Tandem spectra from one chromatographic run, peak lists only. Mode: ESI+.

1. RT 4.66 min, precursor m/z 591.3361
mass/charge	589.3313	589.2904	573.3154	555.3168	535.3298	535.2884	415.2361	403.2354	387.2457	383.2195	369.2297	366.1430	365.1360	346.2149	337.1049	331.2094	283.1445	245.1440	235.1217	228.1345	227.1507	227.1291	195.1071	189.1122	171.1015	149.1007	143.1063	99.0811
Abundance	6978	9268	5834	9477	4791	4582	6978	8123	9268	4166	10000	8178	4218	4062	8388	5157	6145	7655	4686	5468	4114	7760	3905	4738	5729	4009	4948	4532

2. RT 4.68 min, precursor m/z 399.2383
mass/charge	399.2429	397.2632	384.2635	384.2363	381.2729	381.2354	379.2520	375.7312	365.2271	362.2416	356.6866	345.1953	317.2196	314.1399	290.1177	261.1973	259.2049	231.1098	222.0768	214.1101	214.0868	211.1367	204.1134	171.1058	163.0767	155.1060	139.0715	111.0844
Abundance	10000	3481	2935	3184	3333	3879	8257	3235	3083	3135	2986	3235	4827	3633	3035	3135	3135	2886	4578	3533	3979	5122	3782	2935	3931	5620	3582	3384

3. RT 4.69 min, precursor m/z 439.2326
mass/charge	439.2297	437.2455	423.2302	422.1929	407.2481	382.2011	381.1815	377.2933	343.2297	338.2103	334.0920	314.1716	305.1229	304.1653	277.2224	241.1186	233.0828	231.2156	227.1322	195.1019	189.1288	189.0937	169.1095	159.0957	151.0759	125.0996	124.0887	109.0677
Abundance	10000	3826	2781	2383	2455	2239	2491	2239	2418	2274	2744	2311	2274	2166	2383	2311	2634	2852	2634	2563	2418	2202	2166	2491	2166	2166	2455	2202

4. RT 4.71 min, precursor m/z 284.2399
mass/charge	284.2395	268.0560	267.1961	266.2042	265.1414	263.1127	262.1302	257.0731	247.2422	247.1349	245.0798	243.0706	239.2029	220.2208	211.0903	199.1376	189.0990	166.1219	155.1047	145.1016	143.0853	141.0737	125.1054	123.1178	121.1058	117.0733	88.9939	87.0599
Abundance	10000	2612	2126	2126	4031	1978	2462	2500	2015	2015	4924	1978	2015	2201	2649	2164	1903	2239	2126	2537	2313	2612	2798	2500	1978	2537	2239	2313

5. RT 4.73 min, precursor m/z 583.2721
mass/charge	583.2721	581.3559	581.2982	574.0182	563.3432	527.2511	523.2203	456.2390	437.2413	423.1987	399.0667	343.2117	338.2400	338.1074	337.2054	337.1064	335.2176	325.1403	267.1562	263.1739	199.1180	191.1100	189.1127	183.1036	169.1226	163.0693	155.0724	107.0531
Abundance	5034	660	968	678	669	1188	784	598	616	722	625	643	660	1215	968	10000	660	1013	1109	651	713	625	687	916	590	651	722	625

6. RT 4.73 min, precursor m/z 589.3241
mass/charge	587.3394	573.3325	571.3174	556.3213	554.3032	553.3948	527.2500	475.2593	468.2350	411.2427	387.2425	377.1934	369.2331	365.1429	337.1080	287.1654	286.1602	245.1589	227.1418	207.2152	185.1383	172.1170	171.1026	169.1013	167.1097	166.0783	123.0803	95.0527
Abundance	2529	3181	2329	2698	3240	2188	2443	2642	2615	2927	2898	2869	2756	2472	2585	5059	2358	2842	10000	2415	2842	2443	2727	3181	3040	2301	2358	2188

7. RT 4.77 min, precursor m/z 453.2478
mass/charge	453.2472	435.3258	433.3374	433.2461	417.2370	378.1154	305.1797	292.7232	289.2680	268.1983	257.1168	250.1776	235.1734	233.0810	224.1548	223.1490	208.1890	203.1429	201.0546	198.1396	187.0783	167.1066	161.1378	145.0843	127.0433	107.0540	100.0450	97.0985
Abundance	10000	996	887	1361	753	778	887	923	790	862	802	839	753	1094	778	778	826	826	790	948	778	802	1045	778	814	765	753	875

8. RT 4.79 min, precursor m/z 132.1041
mass/charge	132.1048	116.0685	113.9623	113.0629	105.0691	90.9753	88.0790	87.1013	86.0991	74.9920
Abundance	10000	945	1161	1083	925	945	787	1024	8188	532

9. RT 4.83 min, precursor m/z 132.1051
mass/charge	132.1037	114.0771	113.9646	105.0734	86.0996
Abundance	10000	691	1179	1118	3354

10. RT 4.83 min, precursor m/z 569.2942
mass/charge	569.2929	567.3741	567.2982	566.2930	554.6011	551.2956	549.3480	549.3163	535.2889	513.2838	416.1777	386.3315	385.3318	382.2010	381.1888	362.1393	323.1736	295.1775	281.1566	228.1578	227.1280	185.0991	153.1007	143.1040	139.1183	129.0815	119.0905	87.9374
Abundance	10000	1322	1930	1635	1339	1270	1165	1652	1252	1392	1200	1200	1183	1305	1860	1252	1356	1200	1791	1322	1826	1148	1548	2018	1183	1287	1200	1218

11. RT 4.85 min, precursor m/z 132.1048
mass/charge	132.1022	113.9636	113.0624	109.0303	98.9961	86.0998
Abundance	10000	1068	593	1305	1271	3916

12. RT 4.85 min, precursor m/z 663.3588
mass/charge	663.3685	661.3918	661.3173	660.3141	645.3466	627.3362	609.3406	587.2657	581.3301	527.2435	476.2532	475.2576	415.2330	407.2015	365.1299	351.2218	347.1888	337.1078	269.1457	265.1928	251.1285	245.1428	227.1303	185.1371	171.1049	169.1014	149.0694	109.0718
Abundance	3208	3735	3472	3359	6265	4377	3057	3208	3547	4265	3774	8491	10000	3435	3699	4680	3811	7397	4038	3132	3962	4150	5435	3623	8413	4529	3093	3923

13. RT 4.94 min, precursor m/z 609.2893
mass/charge	609.2903	607.3301	607.3148	606.3430	606.2908	589.3685	557.3617	551.1937	436.2096	435.2001	423.2004	421.1849	419.2408	377.2700	366.1459	365.1379	339.1723	337.1075	333.2205	325.2066	308.1720	299.2005	275.1708	209.0812	183.9435	139.1121	133.1030	109.0635
Abundance	10000	484	595	632	508	515	471	465	899	670	967	508	589	471	515	434	539	850	459	490	434	496	421	930	471	508	434	428

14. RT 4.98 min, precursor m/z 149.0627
mass/charge	149.0629	130.9701	118.9040	105.0347	89.8942	76.9516
Abundance	10000	555	294	1813	341	408

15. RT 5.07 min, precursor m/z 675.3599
mass/charge	673.3476	659.3716	658.3537	657.3553	655.3820	639.3475	488.2639	487.2525	469.2466	415.2309	395.2068	373.2034	369.2358	365.1377	343.1651	337.1056	317.1201	315.1224	313.1790	253.1676	245.1393	228.1366	227.1302	173.0993	171.1030	163.0771	149.0639	95.0896
Abundance	1368	1567	1262	1475	1063	1846	1606	1807	1873	4861	1182	1368	1195	10000	1169	5552	1195	1886	1342	1301	1248	1169	2072	1116	1766	2471	1342	1075

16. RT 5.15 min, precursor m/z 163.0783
mass/charge	163.0792	145.0965	139.9825	135.0456	134.0680	127.0749	106.0374	105.0369
Abundance	10000	1602	1863	1471	2321	1340	1993	5522

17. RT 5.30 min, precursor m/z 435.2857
mass/charge	435.2853	433.2969	433.2585	428.2672	420.2872	418.2851	417.2709	393.7586	369.1977	357.1744	266.1808	261.1552	257.0756	249.1507	235.1431	229.2037	223.0997	221.1622	212.0873	161.1303	159.1187	151.1246	122.0445	121.1077	121.0420	119.0907	95.0839	91.0551
Abundance	10000	3491	3215	2354	2510	3726	5176	3254	2354	2744	2510	2354	2705	2432	2588	2510	3999	2510	2666	2549	2903	2471	2510	3176	3921	3569	2354	2393

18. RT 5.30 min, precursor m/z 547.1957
mass/charge	545.3763	529.3337	528.1428	527.3212	495.3372	438.2051	369.2203	359.2472	353.2475	338.1142	337.2390	337.1081	335.2186	333.2028	329.1952	265.1828	245.1383	235.0791	233.0823	227.1333	217.1419	209.1582	205.0856	181.1315	179.1173	171.1025	125.0984	95.0490
Abundance	1063	1544	699	1307	699	627	981	899	800	2180	881	10000	1326	726	663	627	972	781	2524	627	699	754	663	800	745	999	763	672

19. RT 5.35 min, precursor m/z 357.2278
mass/charge	357.2263	355.2862	339.2176	332.7415	326.6777	307.0945	305.2441	285.1415	279.2346	250.1243	250.0646	229.0803	193.0856	185.1314	179.0695	177.1302	175.0978	163.0780	157.0860	155.1438	147.1146	143.0897	135.0824	127.1151	118.0947	112.0879	105.0352	99.0851
Abundance	3206	3047	1174	1648	1558	1241	1648	1241	1580	1489	1265	1219	1422	1422	1174	1151	1265	10000	1287	1174	1444	1355	1151	1467	1422	1265	1151	1467

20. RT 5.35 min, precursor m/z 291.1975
mass/charge	291.1934	275.1244	251.1282	246.1789	234.1353	233.1307	231.0310	222.1654	218.1190	212.2089	211.2111	210.1897	193.0524	191.0840	189.0794	185.0341	175.1240	169.1093	159.1231	133.0616	132.1049	126.0908	113.0602	99.0851	99.0455	93.0768	92.0593	91.0570
Abundance	5430	2849	2795	2903	2849	5376	3064	3171	2795	2742	3333	3171	2795	4624	3440	3064	3708	2688	2742	2957	2581	3333	3279	10000	2795	2581	2581	2473

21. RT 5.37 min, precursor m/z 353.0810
mass/charge	353.0790	351.2178	335.2116	334.2414	314.0197	300.1637	292.2169	264.2126	260.1988	259.1706	256.1903	256.0789	246.2256	231.1216	222.0380	205.1225	195.1432	176.1448	175.1385	171.1081	169.1222	165.1238	161.1404	155.1141	149.0643	123.0866	103.0768	97.1025
Abundance	10000	1188	659	600	647	671	612	776	600	576	612	647	718	753	600	600	623	588	588	635	836	718	788	600	659	812	612	682

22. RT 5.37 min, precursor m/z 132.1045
mass/charge	132.1048	88.6602	87.7640	86.1004
Abundance	10000	894	2277	5527

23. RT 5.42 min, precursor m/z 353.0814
mass/charge	353.0804	351.2187	337.2365	335.2080	307.2094	301.1875	293.2134	291.1917	282.7968	279.1383	269.1173	257.2318	215.1320	215.0242	207.1746	197.0640	173.0952	168.1104	167.0759	163.0711	153.1301	141.0946	126.0952	113.0919	111.1157	105.0376	97.1065	92.1185
Abundance	10000	734	1250	1454	720	829	747	679	1019	897	842	856	801	679	829	829	815	707	679	693	938	693	883	775	761	775	666	829

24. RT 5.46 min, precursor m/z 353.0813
mass/charge	353.0809	351.2238	337.2329	331.2418	318.1898	311.0817	308.1716	289.1429	285.1817	283.1477	282.0150	278.2190	255.1731	249.0533	235.2039	235.1369	209.1677	208.1886	207.1402	206.1629	191.2063	189.1695	161.0999	143.0730	107.0857	105.0356	103.0778	95.0508
Abundance	10000	2225	1265	1171	1100	1335	1218	1593	1124	1335	1405	1218	1569	1218	1593	1265	1569	1499	2084	1100	1826	1265	1171	1311	1311	1663	1663	1147

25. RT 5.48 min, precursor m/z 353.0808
mass/charge	353.0801	351.2186	351.1794	343.6930	338.1875	337.2428	334.3129	315.1899	314.2801	295.1530	285.1345	277.2184	264.1186	252.1274	251.2016	247.1714	231.1153	215.0326	210.1980	209.1273	177.0956	159.1354	153.1496	152.1573	151.1136	129.0745	128.0782	107.0877
Abundance	10000	889	919	994	813	1205	858	828	828	994	844	1024	889	813	1009	873	889	798	994	828	903	1115	1024	1205	994	934	783	919

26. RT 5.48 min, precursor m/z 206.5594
mass/charge	205.0578	204.0578	197.0147	196.1217	195.0501	194.9848	190.1165	181.1901	180.0094	178.9999	178.9628	165.1313	163.1068	162.9621	161.9967	161.0292	160.9924	149.0641	148.0925	132.0567	113.9686	106.0371	105.0355	104.0386	93.0115	84.9635
Abundance	1523	1138	3689	1284	7778	972	844	605	1174	2000	789	954	1284	532	1046	807	3689	899	715	917	954	972	10000	991	844	881

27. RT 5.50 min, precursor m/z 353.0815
mass/charge	353.0794	351.2499	351.2113	351.1355	343.1963	335.1790	334.2380	331.2964	322.6807	317.2583	302.1128	300.0399	288.1368	279.2331	271.0513	259.1835	244.8771	202.1697	181.0861	178.9950	174.1351	167.1197	142.1236	133.1024	119.0883	109.1112	99.1069	93.0711
Abundance	10000	1027	1105	987	842	710	698	763	724	921	684	842	698	789	763	855	947	895	698	908	737	855	710	1277	842	684	829	803

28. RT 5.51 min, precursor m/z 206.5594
mass/charge	205.0287	204.0565	198.0195	197.0390	197.0148	196.9525	195.0532	194.9768	184.0081	182.9768	180.0044	179.0039	178.1105	163.0918	161.9945	160.9947	149.0984	148.0880	147.9501	132.0912	127.8468	107.0488	106.0397	105.0359	100.9937	97.1065	83.8842	81.0324
Abundance	984	605	674	812	1865	777	8931	1606	691	933	984	4299	967	743	777	2971	1019	1071	656	1226	691	622	1191	10000	605	1157	950	587

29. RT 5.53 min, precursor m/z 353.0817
mass/charge	353.0818	351.2510	351.2190	351.0814	346.6595	334.3066	334.1830	334.1540	332.3106	331.1965	319.2196	316.2964	311.1981	297.2098	280.1526	277.2192	253.1992	228.1880	221.0975	177.1623	172.1240	125.0996	114.1388	114.1239	107.0716	103.0780	85.0664	83.0870
Abundance	10000	1752	1841	1420	1530	1353	1375	1597	1396	2328	1885	1796	1353	1442	1353	1375	1375	1420	1396	1752	1396	1486	1508	1575	1486	1331	1353	1575

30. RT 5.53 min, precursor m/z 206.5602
mass/charge	204.1191	204.0639	202.0230	197.0204	196.0666	195.0519	194.9770	189.1207	187.0978	186.0470	180.0526	179.0022	167.0710	165.9988	160.9945	149.0670	144.8860	120.9132	112.9273	106.0374	105.0369	104.9390
Abundance	1544	1949	1292	3748	1848	3469	1215	937	1620	1494	785	1266	1671	759	4480	1013	1316	1469	1063	2659	10000	1266

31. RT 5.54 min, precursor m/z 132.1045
mass/charge	132.1045	96.9402	87.1043	86.0984	77.9190
Abundance	10000	1045	1522	9614	1702

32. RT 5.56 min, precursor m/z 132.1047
mass/charge	132.1048	86.0970
Abundance	10000	3743

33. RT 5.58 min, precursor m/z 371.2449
mass/charge	371.2454	341.1921	325.2171	310.1500	291.1035	267.2000	255.0113	252.0930	231.0522	228.1297	227.1310	213.0872	200.1201	171.1472	163.1501	163.0816	161.1303	149.0639	137.1022	129.1176	127.1622	127.1169	125.0965	119.0861	109.1049	107.0874	99.0791	97.1049
Abundance	10000	1451	1392	1230	1250	1351	1169	1271	1129	1210	2137	1271	1190	1432	1190	1311	1149	2117	1512	1089	1392	1311	2581	1190	1210	1472	1210	1311

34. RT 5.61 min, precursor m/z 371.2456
mass/charge	371.2473	369.2782	363.1577	351.1967	337.2362	335.1137	300.1744	299.2590	297.1308	255.2275	255.1036	253.1738	227.1441	209.1182	200.1231	193.1603	189.1096	163.1478	149.1009	149.0629	132.1004	128.1213	123.0890	105.0358	97.1053	97.0321	93.0730	91.0589
Abundance	10000	2991	2277	2634	2544	2455	3303	2634	2188	2366	2411	2411	2812	2991	2411	3215	2322	2188	2544	5000	2590	2544	3169	2812	2856	3125	3616	2947

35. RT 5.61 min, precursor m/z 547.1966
mass/charge	545.3402	545.3064	530.4069	497.3654	432.2877	356.6790	338.1549	338.1148	337.1563	337.1077	335.1841	334.0993	296.2030	277.1098	265.1442	257.0695	233.0800	231.1431	228.1338	210.1553	201.1508	197.0895	159.1182	149.0596	135.0836	127.1130	125.0961	105.0367
Abundance	609	1157	519	477	620	435	418	2106	877	10000	489	388	483	388	400	388	1975	400	394	406	651	406	406	418	406	447	686	430

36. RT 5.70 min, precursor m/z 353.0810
mass/charge	353.0790	351.2129	351.1203	335.2823	331.1912	324.2319	317.2509	313.1814	295.0883	293.1690	291.2289	285.2040	279.2212	263.2327	261.2611	250.1462	237.1805	233.1507	170.1474	153.1079	149.9441	147.1339	147.1170	132.1071	123.1175	121.1054	107.0837	105.0345
Abundance	5952	2092	10000	1288	1310	1356	1149	1862	1403	1310	1517	1104	1172	1333	1172	1702	1149	1426	1379	1379	1403	1288	1127	1218	1379	1908	1586	1586

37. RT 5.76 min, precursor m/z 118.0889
mass/charge	118.0892	113.9604	96.9597	91.0570
Abundance	10000	1462	1932	992

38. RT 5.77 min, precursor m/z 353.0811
mass/charge	353.0852	351.2142	351.1246	346.1192	335.2787	332.2020	331.1951	322.2775	320.1720	313.1844	281.2515	279.2349	251.1788	251.0875	235.1708	217.0373	196.0804	195.1252	195.1046	180.1032	180.0658	157.1036	149.0981	144.0807	121.1056	95.0549	91.0575	91.0543
Abundance	3813	2340	8013	2019	2019	1827	10000	1827	1956	5352	1891	2372	1923	2084	2051	1859	2179	1794	1859	2275	2019	2275	2115	1859	1827	1794	2051	3621

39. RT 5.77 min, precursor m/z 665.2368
mass/charge	663.4254	663.3642	663.3184	662.4279	573.7697	475.1590	457.2552	441.3277	417.4033	416.2304	415.2010	354.0853	353.0818	352.1242	351.1221	337.1061	336.7277	331.7563	311.1839	256.1620	247.0813	243.0950	223.7536	149.0912	145.1013	134.1002	121.0672	118.0926
Abundance	2408	780	1101	941	780	1135	768	791	848	1078	814	745	4072	1639	10000	8335	757	745	941	803	757	814	780	791	745	837	1101	1009

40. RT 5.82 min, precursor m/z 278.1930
mass/charge	278.1911	276.2189	251.0739	250.8291	240.1040	234.1332	233.1357	223.1176	195.0895	192.1063	191.0920	179.0889	177.1700	167.1171	165.0702	155.0893	149.1032	137.1348	133.1052	129.0679	124.1342	123.1185	118.0813	109.1041	105.0713	96.0937	95.0839	81.0718
Abundance	10000	2351	4553	2164	2126	4253	6196	2090	3918	2052	2090	2090	3694	2426	2126	2313	2239	2239	2239	2500	2277	2351	2837	2537	4514	2686	2798	3396

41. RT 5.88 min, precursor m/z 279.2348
mass/charge	279.2336	263.2040	261.2247	245.2473	245.2255	241.0752	239.2238	233.1359	223.0780	204.0917	179.0898	178.0840	173.1319	171.0788	167.1004	165.0728	151.1503	139.0830	137.1379	125.0972	123.1178	121.1055	120.0316	117.0773	111.0109	109.1021	95.0890	81.0735
Abundance	10000	1740	1679	1279	2240	1520	1200	2460	2920	1939	1340	1540	2519	1400	1320	1420	1440	1379	2739	1200	2999	1180	1279	1540	1560	2240	2859	1400

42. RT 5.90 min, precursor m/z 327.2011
mass/charge	327.1988	325.2732	309.2487	309.2105	308.2644	308.2172	296.1725	296.1035	295.2354	293.2110	291.2039	265.9019	218.0809	207.1775	199.1343	183.1435	177.1012	155.1092	149.0592	142.1710	141.0002	135.0778	133.8607	133.1029	121.1043	119.0558	118.0882	81.0717
Abundance	10000	3684	6909	5459	5791	3618	4670	3684	3816	3684	7104	4080	4670	4473	4080	4277	3618	4146	3948	3750	3816	3816	5195	4211	3816	3552	4146	4736

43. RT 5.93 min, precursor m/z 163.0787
mass/charge	163.0791	106.0397	105.0360	91.0544
Abundance	10000	271	6968	187

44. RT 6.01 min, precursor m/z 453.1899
mass/charge	453.1886	451.3046	437.3695	437.3442	393.0446	367.3015	331.0464	307.7041	295.0832	289.1057	275.2099	275.1486	273.1856	269.1529	265.1437	239.1486	213.1364	193.1296	185.1367	165.0956	163.0775	159.0878	133.0896	117.0793	111.0841	105.0365	97.0633	95.0876
Abundance	10000	749	437	1120	451	517	411	424	530	451	411	464	477	437	471	431	411	682	437	424	398	444	809	550	451	809	404	398

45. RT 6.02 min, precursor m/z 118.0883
mass/charge	118.0887	100.0310	98.9050
Abundance	10000	1951	1403

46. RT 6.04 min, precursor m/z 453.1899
mass/charge	453.1902	451.3077	451.2612	422.2209	417.2566	411.1599	389.3099	389.2707	385.3158	355.2617	341.3058	335.2224	331.1569	295.2270	277.2087	262.2581	259.1737	242.2833	235.1522	193.1242	163.0823	161.1000	157.1283	154.0872	133.0845	123.1153	105.0325	85.1011
Abundance	10000	1248	863	1017	1387	1032	1125	940	894	955	894	940	1556	1002	1403	1155	847	1664	925	878	970	925	909	940	970	925	1094	847

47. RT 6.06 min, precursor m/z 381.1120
mass/charge	381.1116	379.3381	379.2878	366.2663	365.3349	365.2800	362.3130	345.2946	339.1976	323.2414	319.2759	305.2163	293.9933	284.2594	262.9411	258.9242	253.2052	253.1704	251.1502	235.0151	201.1506	196.1358	195.1302	189.1149	160.2081	149.0619	109.0987	105.0346
Abundance	10000	401	420	468	439	697	401	640	535	544	487	420	678	401	420	506	707	678	487	573	554	420	458	478	458	439	497	1099

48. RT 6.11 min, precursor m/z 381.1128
mass/charge	381.1112	379.1491	365.2690	363.1845	361.2815	346.2748	345.2140	342.2252	341.2185	339.2055	319.2375	295.2256	282.2927	279.0857	268.7135	261.0400	209.9739	175.0152	173.0615	161.1382	133.0934	124.0857	110.1186	105.0327	93.0750	89.0613	85.1031	76.8994
Abundance	10000	1089	875	1125	964	1018	911	893	1053	1000	928	1000	1071	1018	928	839	1036	893	982	1179	822	1179	1053	1447	1018	1161	1071	1036

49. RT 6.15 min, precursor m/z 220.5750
mass/charge	215.0358	213.2614	210.0678	209.1334	209.0676	208.9581	207.9651	197.9635	197.0159	196.9580	193.0193	184.0054	182.9778	179.0059	178.9737	163.0764	162.1032	160.9932	147.9887	146.9724	135.1119	127.1129	123.1241	107.0404	106.0404	105.1426	105.0363	84.0427
Abundance	1248	1331	1081	998	5469	1019	790	748	3804	894	1289	1081	1060	2307	624	3159	1019	3369	831	1039	1039	853	1039	1164	1060	1081	10000	894

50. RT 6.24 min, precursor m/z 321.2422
mass/charge	321.2424	319.2302	304.0579	283.1281	281.2549	263.2384	245.2269	226.2015	211.1772	183.1464	180.1566	177.1649	175.1506	171.1396	167.1823	165.1700	165.0882	155.1094	150.1440	135.0826	133.0319	131.0880	125.1344	123.0449	121.1058	105.0714	97.1042	85.0627
Abundance	10000	817	458	467	709	833	1359	475	550	458	650	500	458	533	483	550	650	492	575	442	442	500	467	483	483	517	925	442

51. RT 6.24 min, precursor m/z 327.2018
mass/charge	327.2023	320.7129	294.6758	291.2361	289.1506	285.1604	269.2807	268.1760	267.0541	250.8419	235.2379	231.0796	227.0745	223.0792	210.1035	199.0483	197.0670	187.0406	186.0307	185.0300	173.0144	150.1416	141.0546	137.1000	131.0880	123.0802	109.1009	105.0798
Abundance	10000	2174	2754	2029	3188	2391	2500	2102	2029	2428	2319	2428	2717	3950	2211	2355	2754	2861	2283	6484	2681	2065	2463	1992	2391	2428	2644	2791

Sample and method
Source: Homo sapiens
Instrument: maXis
Preparation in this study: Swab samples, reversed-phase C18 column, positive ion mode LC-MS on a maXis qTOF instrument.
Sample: method: C18 column, positive mode, maXis; material: skin swab, foot
Dataset: Surferbiome Morocco
